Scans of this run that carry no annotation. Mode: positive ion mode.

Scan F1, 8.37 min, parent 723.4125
120.0808 = 0.12
222.2229 = 0.61
223.2237 = 0.18
267.2461 = 0.14
282.1111 = 0.06
309.1117 = 0.06
369.2866 = 0.05
395.2676 = 0.06
417.1871 = 0.10
429.1912 = 0.07
572.2319 = 0.05
610.3325 = 0.06
695.4066 = 0.09
723.4078 = 1.00

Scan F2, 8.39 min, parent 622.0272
80.9497 = 0.08
152.9671 = 0.08
206.9677 = 0.08
267.1726 = 0.09
270.3156 = 0.09
291.9405 = 0.09
337.1050 = 0.09
413.9908 = 0.18
449.0173 = 0.09
570.2053 = 0.11
605.2556 = 0.08
619.4518 = 0.12
620.4398 = 0.09
622.0316 = 1.00

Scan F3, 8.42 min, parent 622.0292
168.9926 = 0.08
188.9100 = 0.08
212.9164 = 0.08
248.9222 = 0.09
263.0906 = 0.10
349.1408 = 0.08
353.3275 = 0.10
403.1748 = 0.10
413.9692 = 0.07
510.8187 = 0.09
520.0075 = 0.07
619.3821 = 0.12
619.4408 = 0.28
622.0272 = 1.00

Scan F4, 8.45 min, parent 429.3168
116.0714 = 0.06
149.0143 = 0.08
199.1172 = 0.05
256.9374 = 0.09
262.8601 = 0.07
288.9244 = 0.06
293.8961 = 0.10
351.7644 = 0.07
370.8462 = 0.08
380.8033 = 0.06
389.8615 = 0.06
427.1548 = 0.07
427.3045 = 0.07
429.3184 = 1.00

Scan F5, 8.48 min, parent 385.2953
82.9464 = 0.10
132.8862 = 0.11
161.1322 = 0.09
220.8741 = 0.12
250.9387 = 0.12
258.8780 = 0.09
299.0247 = 0.09
314.8943 = 0.11
324.0103 = 0.09
356.3810 = 0.13
365.0037 = 0.12
366.1181 = 0.11
369.8236 = 0.09
385.2947 = 1.00

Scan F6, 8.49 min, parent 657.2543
441.1929 = 0.18
469.1789 = 0.09
481.1525 = 0.15
482.1568 = 0.11
485.1719 = 0.10
496.1682 = 0.17
569.1991 = 0.07
569.2502 = 0.17
570.2361 = 0.09
597.2285 = 0.72
598.2395 = 0.37
599.2497 = 0.08
654.3085 = 0.08
657.2559 = 1.00

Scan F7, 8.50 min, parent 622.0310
133.9745 = 0.06
212.9225 = 0.09
287.9569 = 0.10
297.2448 = 0.06
393.9717 = 0.07
477.9841 = 0.08
531.1239 = 0.11
544.4247 = 0.08
553.1394 = 0.07
558.0032 = 0.13
577.2208 = 0.08
580.1995 = 0.09
595.1865 = 0.08
622.0279 = 1.00

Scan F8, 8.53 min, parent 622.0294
142.0362 = 0.12
289.9536 = 0.12
309.8775 = 0.13
311.9030 = 0.13
356.9059 = 0.12
406.8021 = 0.11
414.9531 = 0.12
415.9741 = 0.25
540.0309 = 0.13
582.0779 = 0.17
598.0160 = 0.12
619.3676 = 0.18
619.4374 = 0.16
622.0277 = 1.00

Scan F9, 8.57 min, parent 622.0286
244.9335 = 0.06
269.9270 = 0.06
287.8450 = 0.06
310.9473 = 0.08
321.8369 = 0.06
393.9756 = 0.07
523.9106 = 0.06
530.8463 = 0.05
532.7809 = 0.07
540.0132 = 0.07
560.9625 = 0.06
619.4363 = 0.06
620.4819 = 0.08
622.0308 = 1.00

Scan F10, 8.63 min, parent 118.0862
102.1413 = 0.12
118.0871 = 1.00

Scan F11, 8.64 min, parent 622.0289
206.9686 = 0.11
289.9510 = 0.07
349.9674 = 0.07
373.0425 = 0.08
374.1754 = 0.09
455.9769 = 0.06
459.7766 = 0.08
473.2033 = 0.07
529.1761 = 0.06
535.1376 = 0.07
540.0143 = 0.08
558.0059 = 0.09
601.9995 = 0.06
622.0368 = 1.00

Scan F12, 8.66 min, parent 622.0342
123.1114 = 0.10
133.0868 = 0.10
186.9664 = 0.15
226.0005 = 0.12
289.9405 = 0.14
329.8734 = 0.11
333.9443 = 0.09
411.9804 = 0.11
413.9832 = 0.11
523.1942 = 0.10
529.8412 = 0.10
539.9999 = 0.21
616.5183 = 0.14
622.0290 = 1.00

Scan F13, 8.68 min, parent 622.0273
168.0064 = 0.09
243.0658 = 0.08
245.9343 = 0.09
246.9158 = 0.07
296.9585 = 0.10
332.8050 = 0.07
398.8969 = 0.09
403.7738 = 0.09
477.2620 = 0.13
540.0136 = 0.11
564.2678 = 0.08
575.8857 = 0.09
586.9308 = 0.07
622.0289 = 1.00

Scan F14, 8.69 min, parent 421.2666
141.1629 = 0.12
155.0110 = 0.38
183.0423 = 1.00
224.9402 = 0.11
232.9338 = 0.11
252.9839 = 0.16
271.8524 = 0.14
275.8859 = 0.14
282.1369 = 0.19
315.0795 = 0.15
316.7914 = 0.12
379.0656 = 0.11
381.1983 = 0.18
419.1429 = 0.23

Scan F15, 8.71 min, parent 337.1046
117.9989 = 0.08
189.1262 = 0.09
234.0868 = 0.17
238.9203 = 0.11
250.9431 = 0.08
252.9586 = 0.06
258.8263 = 0.10
268.0807 = 0.07
277.8078 = 0.07
310.0714 = 0.16
317.7888 = 0.06
327.8191 = 0.07
334.0778 = 0.10
337.1042 = 1.00

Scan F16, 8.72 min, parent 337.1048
112.0829 = 0.06
133.0661 = 0.07
139.0053 = 0.07
154.9901 = 0.06
156.9056 = 0.11
181.0165 = 0.12
187.1149 = 0.07
249.0768 = 0.07
270.8581 = 0.07
294.1777 = 0.06
308.8036 = 0.08
311.8964 = 0.07
312.1059 = 0.07
337.1055 = 1.00

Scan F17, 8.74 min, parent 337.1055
147.1199 = 0.05
195.9941 = 0.09
201.9962 = 0.06
222.0365 = 0.07
222.1058 = 0.06
255.7530 = 0.10
268.9009 = 0.06
294.8965 = 0.05
301.1144 = 0.07
305.1778 = 0.07
309.0780 = 0.06
315.1133 = 0.07
318.9960 = 0.06
337.1035 = 1.00

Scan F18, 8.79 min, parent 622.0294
245.9354 = 0.10
315.9414 = 0.05
378.1530 = 0.06
450.7760 = 0.05
455.9872 = 0.12
475.9916 = 0.07
484.2453 = 0.07
540.0049 = 0.11
559.0203 = 0.07
563.8472 = 0.07
573.0812 = 0.08
619.4417 = 0.22
620.4399 = 0.17
622.0240 = 1.00

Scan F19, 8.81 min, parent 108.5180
87.0038 = 0.32
89.0112 = 0.48
96.0081 = 1.00
105.0182 = 0.48

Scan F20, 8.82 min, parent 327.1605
132.0377 = 0.12
168.9567 = 0.10
197.0946 = 0.09
229.0425 = 0.09
239.0714 = 0.26
240.0690 = 0.10
241.0499 = 0.15
271.0944 = 0.13
280.1384 = 0.21
285.1066 = 0.15
296.1499 = 0.10
299.0045 = 0.10
304.8872 = 0.09
327.1570 = 1.00

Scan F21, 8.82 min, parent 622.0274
148.9690 = 0.17
167.0193 = 0.22
182.9640 = 0.20
226.9587 = 0.19
267.9354 = 0.17
272.9425 = 0.18
402.8719 = 0.18
455.9773 = 0.21
477.9911 = 0.27
483.2384 = 0.19
523.7618 = 0.22
538.9012 = 0.19
540.0122 = 0.17
619.4416 = 1.00

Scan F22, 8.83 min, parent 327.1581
87.0944 = 0.09
175.0434 = 0.14
185.0517 = 0.13
239.0692 = 0.18
255.0688 = 0.12
259.0978 = 0.13
260.8677 = 0.13
264.9196 = 0.10
269.0823 = 0.13
271.0907 = 0.32
289.9245 = 0.12
306.0034 = 0.10
310.2719 = 0.11
327.1567 = 1.00

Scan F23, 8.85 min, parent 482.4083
89.0609 = 0.20
124.9414 = 0.10
133.0858 = 0.20
214.9150 = 0.08
283.1758 = 1.00
284.1769 = 0.19
337.1937 = 0.08
373.0282 = 0.11
394.9114 = 0.08
395.2375 = 0.10
462.1077 = 0.10
465.3722 = 0.38
467.3557 = 0.08
482.4037 = 0.65

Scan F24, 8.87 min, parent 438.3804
89.0585 = 0.14
151.0996 = 0.14
183.0416 = 0.70
195.1276 = 0.15
201.0533 = 0.16
239.1511 = 1.00
240.1542 = 0.23
313.2739 = 0.84
337.2129 = 0.23
356.8808 = 0.14
393.2302 = 0.19
421.2702 = 0.54
421.3551 = 0.17
422.3626 = 0.15

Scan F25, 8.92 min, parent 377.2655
149.0592 = 0.12
194.9173 = 0.06
203.1565 = 0.05
215.7551 = 0.15
258.8127 = 0.05
312.8725 = 0.12
316.1422 = 0.09
343.0801 = 0.13
351.8398 = 0.07
357.3033 = 0.10
359.0730 = 0.11
377.2635 = 1.00

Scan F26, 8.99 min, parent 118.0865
116.9733 = 0.12
117.0587 = 0.09
117.9619 = 0.07
118.0857 = 1.00

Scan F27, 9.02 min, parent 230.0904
85.0994 = 0.18
103.0763 = 0.56
131.0522 = 0.18
159.0446 = 0.61
173.0960 = 0.22
175.0402 = 0.62
185.0985 = 0.24
187.0374 = 0.52
188.0439 = 0.19
211.0744 = 0.22
213.0605 = 0.19
214.0572 = 0.18
227.0783 = 0.26
230.0900 = 1.00

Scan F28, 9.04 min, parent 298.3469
80.9506 = 0.11
173.1332 = 0.15
175.0395 = 0.15
213.9736 = 0.10
228.8961 = 0.12
231.1046 = 0.15
247.8460 = 0.11
250.8471 = 0.10
250.9387 = 0.23
252.9424 = 0.10
255.2824 = 0.13
257.2458 = 0.12
269.9196 = 0.10
298.3447 = 1.00

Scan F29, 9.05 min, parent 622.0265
245.9380 = 0.08
292.1158 = 0.09
311.9467 = 0.08
337.1072 = 0.11
365.9712 = 0.08
373.2407 = 0.08
393.9658 = 0.09
449.8719 = 0.07
490.9148 = 0.08
538.2701 = 0.08
540.0122 = 0.09
578.3169 = 0.08
602.0093 = 0.07
622.0323 = 1.00

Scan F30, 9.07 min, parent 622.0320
152.0565 = 0.54
187.9267 = 0.92
227.9340 = 0.56
248.9225 = 0.54
269.9366 = 0.52
289.9472 = 0.58
317.8764 = 0.54
354.0524 = 0.70
415.9775 = 0.62
425.9453 = 0.54
459.1972 = 0.54
477.9804 = 0.82
510.1577 = 0.62
540.0113 = 1.00

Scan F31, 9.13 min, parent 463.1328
167.0544 = 0.18
183.0404 = 0.27
209.0113 = 0.18
223.0612 = 0.68
224.0663 = 0.45
225.0443 = 1.00
227.0195 = 0.20
283.0262 = 0.17
297.0832 = 0.45
299.0602 = 0.65
300.0639 = 0.28
301.0621 = 0.29
355.0660 = 0.20
371.1006 = 0.18

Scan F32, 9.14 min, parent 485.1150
135.0157 = 0.03
225.0503 = 0.05
228.0264 = 0.04
244.9566 = 0.03
270.9579 = 0.03
285.0293 = 0.04
299.0854 = 0.12
300.0769 = 0.04
301.0617 = 0.03
339.2804 = 0.05
409.1750 = 0.03
426.5005 = 0.03
441.3096 = 0.04
485.1161 = 1.00

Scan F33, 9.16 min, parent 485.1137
125.0622 = 0.09
225.0635 = 0.09
226.0574 = 0.07
227.0413 = 0.14
243.0792 = 0.07
305.0458 = 0.06
319.1124 = 0.09
339.2911 = 0.09
371.0375 = 0.06
395.9808 = 0.06
427.3346 = 0.08
467.3736 = 0.06
477.7058 = 0.08
485.1124 = 1.00

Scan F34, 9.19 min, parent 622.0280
284.9420 = 0.08
310.8692 = 0.08
311.9453 = 0.10
399.9752 = 0.08
422.4392 = 0.08
478.0096 = 0.08
495.2907 = 0.08
530.8657 = 0.09
538.9902 = 0.08
539.9896 = 0.12
558.0294 = 0.15
593.5087 = 0.08
600.2159 = 0.08
622.0343 = 1.00

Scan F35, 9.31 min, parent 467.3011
83.0519 = 0.03
227.0882 = 0.17
228.0925 = 0.04
241.2147 = 0.13
242.2254 = 0.03
257.1904 = 0.02
339.2858 = 0.06
340.2899 = 0.02
357.0753 = 0.03
368.6912 = 0.03
409.7077 = 0.03
443.8349 = 0.03
465.2589 = 0.03
467.2997 = 1.00

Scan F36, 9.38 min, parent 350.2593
112.0272 = 0.26
137.1348 = 0.11
165.1666 = 0.10
223.0540 = 0.11
239.2346 = 0.60
241.0625 = 0.10
249.0343 = 0.11
313.2742 = 0.72
314.2798 = 0.20
331.2173 = 0.14
331.2868 = 0.45
332.2947 = 0.28
346.3726 = 0.13
350.2564 = 1.00

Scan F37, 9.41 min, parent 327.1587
132.9838 = 0.09
175.0343 = 0.10
185.0653 = 0.11
211.0787 = 0.11
217.0429 = 0.08
229.0489 = 0.12
239.0721 = 0.23
253.0934 = 0.18
259.0847 = 0.11
271.0949 = 0.34
272.0815 = 0.10
279.9434 = 0.15
285.1150 = 0.36
327.1620 = 1.00

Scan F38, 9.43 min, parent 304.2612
194.9011 = 0.08
213.0582 = 0.10
229.0213 = 0.18
258.1602 = 0.13
263.0898 = 0.07
281.0547 = 0.12
301.0471 = 0.07
302.2516 = 0.08
304.2594 = 1.00

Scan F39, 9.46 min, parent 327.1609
155.0838 = 0.38
182.0471 = 0.47
239.0706 = 0.59
241.0215 = 0.42
241.0493 = 0.70
255.0946 = 0.52
261.8956 = 0.75
271.0986 = 0.85
273.1328 = 0.37
285.1156 = 1.00
297.1169 = 0.38
297.9061 = 0.45
299.1597 = 0.42
325.2764 = 0.48

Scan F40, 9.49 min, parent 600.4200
119.0865 = 0.16
133.1018 = 0.23
136.0889 = 0.10
161.1346 = 0.12
167.1083 = 0.20
187.1458 = 0.15
197.1303 = 0.12
221.1562 = 0.22
223.1475 = 0.11
225.1699 = 0.13
265.1959 = 0.12
325.2107 = 0.16
583.4112 = 0.21
600.4200 = 1.00

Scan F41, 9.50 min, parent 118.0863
94.9475 = 0.07
118.0861 = 1.00

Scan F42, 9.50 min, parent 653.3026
270.0234 = 0.10
287.8462 = 0.12
337.0541 = 0.09
392.1498 = 0.12
453.2437 = 0.09
459.1762 = 0.10
474.2521 = 0.09
548.2307 = 0.16
548.7437 = 0.09
607.2509 = 1.00
608.2565 = 0.45
609.2476 = 0.16
612.9423 = 0.11
635.0469 = 0.10

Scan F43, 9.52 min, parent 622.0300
147.9813 = 0.10
151.1472 = 0.11
224.9202 = 0.11
237.0490 = 0.11
259.1623 = 0.12
368.7708 = 0.10
411.9821 = 0.11
470.1761 = 0.11
478.0020 = 0.13
540.0053 = 0.14
579.8047 = 0.15
602.8948 = 0.11
620.5093 = 0.12
622.0259 = 1.00

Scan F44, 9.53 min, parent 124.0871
90.0215 = 0.08
124.0874 = 1.00

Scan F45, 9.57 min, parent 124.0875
83.0594 = 0.02
124.0869 = 1.00

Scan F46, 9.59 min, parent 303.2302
90.9778 = 0.06
131.0856 = 0.05
162.9122 = 0.08
177.0679 = 0.05
217.8874 = 0.06
244.0984 = 0.09
260.0221 = 0.06
265.0256 = 0.07
283.9160 = 0.08
303.2321 = 1.00

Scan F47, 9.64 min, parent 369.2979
133.0860 = 0.05
175.0076 = 0.06
226.2492 = 0.06
240.0329 = 0.06
241.2264 = 0.05
246.8997 = 0.06
277.1807 = 0.05
302.8556 = 0.08
331.8364 = 0.04
344.8840 = 0.06
356.3678 = 0.05
360.2884 = 0.04
367.2625 = 0.06
369.2989 = 1.00

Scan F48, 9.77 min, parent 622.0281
135.9682 = 0.07
210.2695 = 0.09
268.9952 = 0.07
288.8843 = 0.08
291.9518 = 0.07
321.7902 = 0.07
352.2502 = 0.08
364.2488 = 0.08
414.9678 = 0.07
424.9911 = 0.07
465.2160 = 0.08
539.9957 = 0.11
619.2965 = 0.09
622.0272 = 1.00

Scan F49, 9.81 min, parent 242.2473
157.8898 = 0.14
160.0387 = 0.16
169.9474 = 0.08
171.9940 = 0.17
188.9118 = 0.09
189.0579 = 0.18
199.8935 = 0.17
208.0015 = 0.09
224.2401 = 0.10
228.9504 = 0.09
238.9205 = 0.11
242.2497 = 1.00

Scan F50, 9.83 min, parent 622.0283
181.1208 = 0.10
202.9828 = 0.09
207.9783 = 0.10
220.9938 = 0.16
248.9866 = 0.13
381.8651 = 0.09
393.9738 = 0.20
415.9828 = 0.09
539.9982 = 0.14
561.4920 = 0.10
573.9082 = 0.14
575.9113 = 0.12
620.3267 = 0.10
622.0302 = 1.00

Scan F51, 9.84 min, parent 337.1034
89.0560 = 0.08
96.0477 = 0.09
147.1211 = 0.12
156.9196 = 0.17
171.9557 = 0.07
269.8832 = 0.08
285.3470 = 0.08
291.1153 = 0.10
296.8983 = 0.11
311.8757 = 0.12
330.8352 = 0.08
333.8864 = 0.10
335.2524 = 0.15
337.1036 = 1.00

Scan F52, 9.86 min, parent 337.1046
115.0354 = 0.06
202.8983 = 0.05
226.9458 = 0.07
230.8780 = 0.04
275.2322 = 0.05
286.1273 = 0.05
290.8984 = 0.07
310.8534 = 0.11
311.1956 = 0.09
312.8723 = 0.06
321.9402 = 0.05
337.1046 = 1.00

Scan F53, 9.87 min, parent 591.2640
414.0344 = 0.04
430.2121 = 0.02
444.2286 = 0.03
446.2420 = 0.03
460.2468 = 0.02
473.2286 = 0.04
487.2547 = 0.10
489.2284 = 0.02
505.2352 = 0.03
531.2365 = 0.03
532.2274 = 0.03
533.2491 = 0.09
534.2570 = 0.02
591.2593 = 1.00

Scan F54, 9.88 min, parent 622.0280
125.9914 = 0.07
227.1242 = 0.11
228.8986 = 0.07
242.8691 = 0.09
243.9390 = 0.09
357.8234 = 0.08
382.3708 = 0.08
415.9789 = 0.12
416.9567 = 0.09
509.7473 = 0.08
540.0070 = 0.10
559.1311 = 0.10
620.4968 = 0.09
622.0255 = 1.00

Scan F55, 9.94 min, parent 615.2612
139.9868 = 0.06
311.1270 = 0.06
329.8746 = 0.08
334.2373 = 0.06
510.2062 = 0.08
511.2355 = 0.10
524.2256 = 0.14
539.2408 = 1.00
540.2464 = 0.24
541.2565 = 0.10
612.4120 = 0.10
612.9166 = 0.07
613.3268 = 0.09
615.2588 = 0.61

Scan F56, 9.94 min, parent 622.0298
164.0468 = 0.08
167.9364 = 0.08
181.1092 = 0.09
211.8402 = 0.13
238.9513 = 0.09
283.9443 = 0.09
420.2238 = 0.07
455.9954 = 0.13
523.4199 = 0.08
535.0551 = 0.07
544.2452 = 0.07
558.0202 = 0.19
565.8972 = 0.08
622.0374 = 1.00

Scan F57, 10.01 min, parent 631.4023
129.0549 = 0.08
169.0844 = 0.08
187.0993 = 0.07
241.2173 = 1.00
242.1855 = 0.06
242.2236 = 0.11
243.2229 = 0.08
245.1407 = 0.50
373.1854 = 0.21
427.3072 = 0.29
428.3128 = 0.10
431.2319 = 0.13
431.5269 = 0.07
613.3895 = 0.21

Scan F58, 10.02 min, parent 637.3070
133.1060 = 0.11
239.0489 = 0.14
243.2330 = 0.11
308.8921 = 0.11
337.0188 = 0.51
393.0926 = 0.38
469.1154 = 0.13
474.0535 = 0.14
525.1713 = 0.34
581.2427 = 0.75
582.2458 = 0.27
583.2136 = 0.16
621.2972 = 0.12
637.3102 = 1.00

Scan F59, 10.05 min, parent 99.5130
83.0866 = 0.17
87.0043 = 0.25
88.0065 = 0.38
92.9488 = 0.19
97.0123 = 1.00
97.0272 = 0.53

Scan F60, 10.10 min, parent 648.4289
169.0885 = 0.14
187.0966 = 0.20
227.1307 = 0.11
241.2184 = 1.00
242.2219 = 0.13
245.1390 = 0.35
246.1453 = 0.17
373.1879 = 0.28
409.2520 = 0.18
427.3079 = 0.39
428.3102 = 0.11
431.2272 = 0.20
613.3998 = 0.34
625.4297 = 0.11

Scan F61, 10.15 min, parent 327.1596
197.1626 = 0.12
203.0329 = 0.13
211.0745 = 0.18
225.0854 = 0.12
239.0703 = 0.18
243.8883 = 0.11
255.0667 = 0.32
259.0940 = 0.10
261.8962 = 0.27
265.0798 = 0.09
270.0814 = 0.09
298.1079 = 0.12
310.2878 = 0.12
327.1556 = 1.00

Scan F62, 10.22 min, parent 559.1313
224.0650 = 0.03
225.0446 = 0.06
225.0583 = 0.05
226.0434 = 0.03
227.0402 = 0.03
282.0504 = 0.02
285.0260 = 0.03
298.0867 = 0.03
299.0794 = 0.02
356.0623 = 0.02
357.0750 = 0.05
372.0997 = 0.03
373.1048 = 0.14
559.1310 = 1.00

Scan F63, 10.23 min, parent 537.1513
91.0566 = 0.30
223.0352 = 0.22
223.0621 = 0.84
225.0427 = 1.00
226.0455 = 0.27
282.0587 = 0.25
285.0116 = 0.48
299.0663 = 0.53
355.0694 = 0.92
356.0692 = 0.32
371.0996 = 0.88
372.0934 = 0.47
374.0864 = 0.29
511.0357 = 0.19

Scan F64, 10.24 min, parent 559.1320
207.0293 = 0.06
223.0665 = 0.13
225.0414 = 0.19
225.0706 = 0.07
227.0504 = 0.07
288.0125 = 0.06
301.0611 = 0.07
355.0695 = 0.06
357.0637 = 0.11
371.0953 = 0.14
373.0017 = 0.06
373.0954 = 0.13
519.7556 = 0.05
559.1323 = 1.00

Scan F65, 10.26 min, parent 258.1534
131.0047 = 0.39
167.0018 = 0.40
171.0438 = 0.36
185.0298 = 0.34
201.0521 = 0.39
202.0252 = 0.34
213.0511 = 0.82
217.0494 = 1.00
217.0746 = 0.35
229.0578 = 0.69
231.0632 = 0.35
233.9140 = 0.40
243.0639 = 0.71
251.9070 = 0.71

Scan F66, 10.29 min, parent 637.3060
460.2206 = 0.08
475.2171 = 0.11
476.2166 = 0.21
477.2334 = 0.10
503.2291 = 0.09
521.2590 = 0.15
522.2497 = 0.09
549.2542 = 0.41
550.2681 = 0.13
559.2354 = 0.14
591.2699 = 0.21
592.2821 = 0.14
635.2823 = 0.15
637.2993 = 1.00

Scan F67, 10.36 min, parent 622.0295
125.9901 = 0.08
252.2662 = 0.10
262.9165 = 0.08
267.9460 = 0.08
283.2619 = 0.09
285.9574 = 0.09
289.9410 = 0.10
301.2108 = 0.08
393.9454 = 0.08
440.7063 = 0.08
464.2159 = 0.08
540.0090 = 0.18
564.2758 = 0.09
622.0305 = 1.00

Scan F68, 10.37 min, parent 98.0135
87.0026 = 0.97
88.0062 = 1.00
98.0136 = 0.93

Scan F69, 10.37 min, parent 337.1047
89.0587 = 0.10
151.0965 = 0.09
180.8952 = 0.07
180.9250 = 0.07
208.9281 = 0.12
221.0007 = 0.06
228.8486 = 0.10
253.8444 = 0.07
253.8697 = 0.06
255.8338 = 0.06
312.8915 = 0.06
313.1966 = 0.06
321.3921 = 0.10
337.1032 = 1.00

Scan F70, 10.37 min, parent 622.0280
157.0277 = 0.06
168.0797 = 0.06
232.9270 = 0.07
280.9014 = 0.07
307.9602 = 0.06
331.9522 = 0.06
393.0492 = 0.05
394.7574 = 0.09
500.2059 = 0.05
540.0091 = 0.18
546.7668 = 0.05
571.7946 = 0.08
597.1006 = 0.05
622.0282 = 1.00

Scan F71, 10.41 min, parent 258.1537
112.0273 = 0.16
131.0025 = 0.28
142.9509 = 0.14
149.0141 = 0.29
161.0656 = 0.16
187.9788 = 0.16
189.0562 = 0.15
202.0246 = 0.15
205.0469 = 0.23
217.1463 = 0.28
226.1527 = 1.00
229.0456 = 0.47
243.0652 = 0.39
244.0663 = 0.15

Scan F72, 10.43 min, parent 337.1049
83.0854 = 0.04
253.2533 = 0.04
256.0945 = 0.03
265.2341 = 0.04
267.2607 = 0.03
273.2098 = 0.02
308.1426 = 0.02
319.3094 = 0.05
333.1045 = 0.02
335.1367 = 0.04
337.1064 = 1.00

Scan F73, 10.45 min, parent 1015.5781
657.2694 = 1.00
658.2731 = 0.39
659.2746 = 0.10

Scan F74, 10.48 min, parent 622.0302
80.9473 = 0.11
131.0918 = 0.13
177.8079 = 0.09
293.2132 = 0.13
331.9594 = 0.12
371.9666 = 0.09
381.2965 = 0.17
393.9678 = 0.16
451.2442 = 0.09
524.8435 = 0.12
540.0139 = 0.13
550.7426 = 0.09
619.4449 = 0.11
622.0248 = 1.00

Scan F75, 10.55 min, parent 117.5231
112.9565 = 1.00

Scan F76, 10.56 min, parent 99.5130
87.9865 = 0.29
88.0034 = 0.23
89.9538 = 0.24
97.0092 = 1.00
98.0088 = 0.44

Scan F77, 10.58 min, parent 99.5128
87.0069 = 0.18
88.0027 = 0.39
97.0103 = 1.00
98.0085 = 0.23

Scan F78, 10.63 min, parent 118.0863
76.9310 = 0.04
118.0864 = 1.00

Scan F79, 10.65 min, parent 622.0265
138.9079 = 0.08
182.9747 = 0.10
190.9003 = 0.11
289.9474 = 0.10
309.9420 = 0.10
312.3625 = 0.10
349.9652 = 0.11
477.9859 = 0.12
540.0070 = 0.18
554.2201 = 0.09
556.6000 = 0.10
558.0104 = 0.20
619.4323 = 0.09
622.0338 = 1.00

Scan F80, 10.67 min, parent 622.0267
109.0681 = 0.06
207.9428 = 0.08
233.0113 = 0.08
289.9388 = 0.07
320.2950 = 0.07
329.9519 = 0.13
332.0090 = 0.07
392.7633 = 0.08
448.9966 = 0.08
453.3176 = 0.07
536.7553 = 0.09
553.0642 = 0.07
561.9091 = 0.08
622.0298 = 1.00

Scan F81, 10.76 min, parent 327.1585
83.0230 = 0.10
213.0551 = 0.13
233.9023 = 0.10
238.8820 = 0.10
239.0744 = 0.17
243.8889 = 0.21
259.0975 = 0.15
261.8893 = 0.27
267.1333 = 0.11
271.0991 = 0.20
281.9311 = 0.11
285.1068 = 0.22
297.1203 = 0.14
327.1621 = 1.00

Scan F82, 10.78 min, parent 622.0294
148.0157 = 0.09
165.1085 = 0.07
182.9684 = 0.09
185.9461 = 0.09
232.8757 = 0.07
270.9484 = 0.09
281.8963 = 0.07
289.9471 = 0.17
301.7745 = 0.09
337.3674 = 0.08
400.7558 = 0.07
405.9062 = 0.08
415.9719 = 0.07
622.0279 = 1.00

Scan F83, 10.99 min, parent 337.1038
107.0555 = 0.12
137.9659 = 0.07
208.8927 = 0.14
235.2409 = 0.09
237.0405 = 0.08
254.8932 = 0.10
313.8766 = 0.06
314.8442 = 0.07
337.1077 = 1.00

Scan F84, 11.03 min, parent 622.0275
167.9693 = 0.08
186.9642 = 0.10
221.1379 = 0.07
222.1489 = 0.09
309.9413 = 0.12
354.0241 = 0.08
373.9570 = 0.10
427.7281 = 0.11
449.2607 = 0.10
485.8642 = 0.09
540.0040 = 0.16
555.7690 = 0.10
601.9473 = 0.08
622.0268 = 1.00

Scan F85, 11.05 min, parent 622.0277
158.8774 = 0.07
207.9854 = 0.06
245.9356 = 0.09
250.9151 = 0.07
265.1055 = 0.07
282.1939 = 0.07
393.9662 = 0.06
539.9945 = 0.11
558.0383 = 0.07
567.1898 = 0.06
617.6230 = 0.08
619.3809 = 0.16
620.4180 = 0.10
622.0235 = 1.00

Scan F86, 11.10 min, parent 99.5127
88.0039 = 0.38
88.9921 = 0.14
92.9470 = 0.10
95.8772 = 0.11
96.0140 = 0.14
97.0101 = 1.00
98.0105 = 0.11

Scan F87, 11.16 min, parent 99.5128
88.0042 = 0.51
92.9457 = 0.26
97.0113 = 1.00
99.5129 = 0.68

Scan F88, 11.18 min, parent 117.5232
104.9362 = 0.61
115.5285 = 1.00

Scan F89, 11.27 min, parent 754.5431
104.1110 = 0.01
137.0623 = 0.01
184.0750 = 0.07
186.0817 = 0.01
190.9014 = 0.01
377.2645 = 0.01
500.3161 = 0.02
512.8278 = 0.01
537.7836 = 0.01
589.6813 = 0.01
592.4744 = 0.01
690.0050 = 0.01
711.7054 = 0.01
754.5457 = 1.00

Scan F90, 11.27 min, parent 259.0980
97.0733 = 0.06
124.9736 = 0.07
135.9701 = 0.06
175.0782 = 0.07
203.8535 = 0.07
205.0498 = 0.12
214.0609 = 0.06
217.0499 = 0.14
217.0797 = 0.08
225.1350 = 0.06
229.0515 = 0.18
231.1067 = 0.06
243.0642 = 0.16
259.0959 = 1.00

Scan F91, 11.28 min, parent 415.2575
110.0339 = 0.12
145.0458 = 0.13
347.1883 = 0.14
357.1974 = 0.13
362.7227 = 0.13
394.7442 = 0.45
395.2434 = 0.42
395.7454 = 0.38
396.1847 = 0.16
403.7552 = 1.00
404.2533 = 0.45
404.7506 = 0.17
405.2519 = 0.24
415.2617 = 0.21

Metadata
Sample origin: Citrus sinensis
Acquired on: maXis 4G
Preparation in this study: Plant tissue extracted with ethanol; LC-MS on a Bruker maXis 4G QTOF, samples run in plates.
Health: Unclassified
Genotype: rootstock: Swingle
Hlb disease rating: 2
Material: Budwood
Strain: Valencia
Data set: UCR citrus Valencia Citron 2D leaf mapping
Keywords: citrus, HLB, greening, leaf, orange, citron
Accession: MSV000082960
